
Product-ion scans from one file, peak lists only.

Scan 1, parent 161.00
[53.0000, 1000], [78.0000, 180], [111.0000, 144]
